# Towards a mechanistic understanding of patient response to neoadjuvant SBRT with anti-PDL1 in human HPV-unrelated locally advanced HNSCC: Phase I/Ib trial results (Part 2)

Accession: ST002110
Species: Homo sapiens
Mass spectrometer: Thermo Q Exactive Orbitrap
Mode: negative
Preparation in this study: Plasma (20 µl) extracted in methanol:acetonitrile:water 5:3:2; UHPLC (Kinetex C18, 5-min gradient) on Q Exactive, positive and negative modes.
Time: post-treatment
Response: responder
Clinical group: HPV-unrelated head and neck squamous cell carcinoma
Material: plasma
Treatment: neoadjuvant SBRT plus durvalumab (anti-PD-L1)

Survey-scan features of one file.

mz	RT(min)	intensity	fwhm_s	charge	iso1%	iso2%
86.006	4.50	5.6e3	18	-	-	-
110.974	4.52	7.0e3	21	-	-	-
173.056	4.52	5.1e3	10	-	-	-
174.860	4.52	4.5e3	4	-	-	-
163.025	4.53	5.4e3	4	-	-	-
129.988	4.53	4.6e3	6	-	-	-
83.995	4.53	3.9e3	7	-	-	-
150.001	4.53	3.9e3	6	-	-	-
131.035	4.54	1.5e4	3	-	-	-
102.063	4.54	5.2e3	4	-	-	-
150.055	4.54	4.8e3	6	-	-	-
119.946	4.54	4.1e3	3	-	-	-
156.997	4.54	3.8e3	9	-	-	-
156.029	4.57	4.8e3	4	-	-	-
118.028	4.57	4.3e3	5	-	-	-
185.056	4.57	4.2e3	2	-	-	-
144.044	4.58	5.6e3	6	-	-	-
139.075	4.58	4.7e3	10	-	-	-
110.969	4.58	3.5e3	4	-	-	-
183.015	4.59	5.0e3	3	-	-	-
120.895	4.59	4.9e3	5	-	-	-
155.946	4.59	4.7e3	4	-	-	-
93.019	4.59	3.8e3	3	-	-	-
131.035	4.60	1.7e4	3	-	-	-
131.045	4.60	1.1e4	9	-	-	-
117.020	4.60	5.4e3	5	-	-	-
238.833	4.60	3.5e3	4	-	-	-
96.976	4.61	2.1e4	7	-	-	-
202.072	4.61	4.8e3	18	-	-	-
142.974	4.61	4.3e3	8	-	-	-
122.966	4.61	4.1e3	3	-	-	-
162.055	4.63	4.1e3	6	-	-	-
143.035	4.64	5.7e3	5	-	-	-
153.041	4.64	4.4e3	3	-	-	-
158.089	4.64	4.2e3	7	-	-	-
159.939	4.64	4.0e3	9	-	-	-
124.003	4.64	3.8e3	2	-	-	-
79.016	4.65	6.2e3	27	-	-	-
153.054	4.65	6.0e3	12	-	-	-
181.072	4.65	5.7e3	14	-	-	-
209.067	4.65	5.6e3	15	-	-	-
122.043	4.65	5.0e3	7	-	-	-
145.097	4.65	4.8e3	11	-	-	-
184.072	4.65	4.6e3	3	-	-	-
145.024	4.66	6.3e3	6	-	-	-
227.830	4.66	3.6e3	4	-	-	-
138.055	4.67	5.5e3	16	-	-	-
167.070	4.68	6.0e3	10	-	-	-
183.066	4.68	5.8e3	8	-	-	-
172.105	4.68	5.2e3	3	-	-	-
130.094	4.68	5.0e3	3	-	-	-
391.020	4.68	4.8e3	6	-	-	-
202.902	4.68	4.5e3	5	-	-	-
365.003	4.68	4.2e3	4	-	-	-
219.175	4.68	4.1e3	11	-	-	-
131.035	4.68	1.8e4	5	-	-	-
163.025	4.68	5.4e3	7	-	-	-
173.056	4.68	5.4e3	4	-	-	-
119.946	4.68	5.1e3	8	-	-	-
131.081	4.68	4.5e3	3	-	-	-
148.039	4.68	4.4e3	9	-	-	-
183.015	4.68	4.3e3	3	-	-	-
93.020	4.69	4.7e3	9	-	-	-
75.027	4.70	5.4e3	18	-	-	-
118.028	4.70	4.3e3	4	-	-	-
201.112	4.73	4.1e3	3	-	-	-
159.939	4.73	4.5e3	3	-	-	-
206.897	4.73	4.0e3	5	-	-	-
118.925	4.74	3.4e4	3	-	-	-
131.035	4.74	1.4e4	3	-	-	-
138.018	4.74	8.2e3	2	-	-	-
150.001	4.74	4.6e3	13	-	-	-
183.066	4.74	4.1e3	4	-	-	-
161.912	4.75	7.0e3	38	-	-	-
172.105	4.75	6.5e3	5	-	-	-
158.045	4.75	5.8e3	24	-	-	-
108.008	4.75	4.4e3	12	-	-	-
121.014	4.75	3.7e3	3	-	-	-
112.026	4.76	6.7e3	37	-	-	-
120.895	4.76	4.9e3	7	-	-	-
83.049	4.76	4.8e3	7	-	-	-
109.022	4.76	4.8e3	14	-	-	-
118.941	4.76	4.6e3	4	-	-	-
153.054	4.76	4.4e3	6	-	-	-
172.027	4.76	4.2e3	6	-	-	-
131.035	4.77	1.9e4	2	-	-	-
133.014	4.77	6.3e3	6	-	-	-
133.998	4.77	4.2e3	8	-	-	-
110.969	4.77	4.2e3	7	-	-	-
189.041	4.78	5.0e3	3	-	-	-
142.995	4.78	4.8e3	10	-	-	-
96.031	4.78	5.1e3	9	-	-	-
162.055	4.79	4.3e3	7	-	-	-
154.086	4.81	7.4e3	8	-	-	-
139.075	4.81	5.8e3	6	-	-	-
126.935	4.81	5.7e3	7	-	-	-
165.029	4.81	4.8e3	5	-	-	-
153.041	4.81	4.7e3	14	-	-	-
122.974	4.81	4.4e3	15	-	-	-
106.016	4.82	5.1e3	16	-	-	-
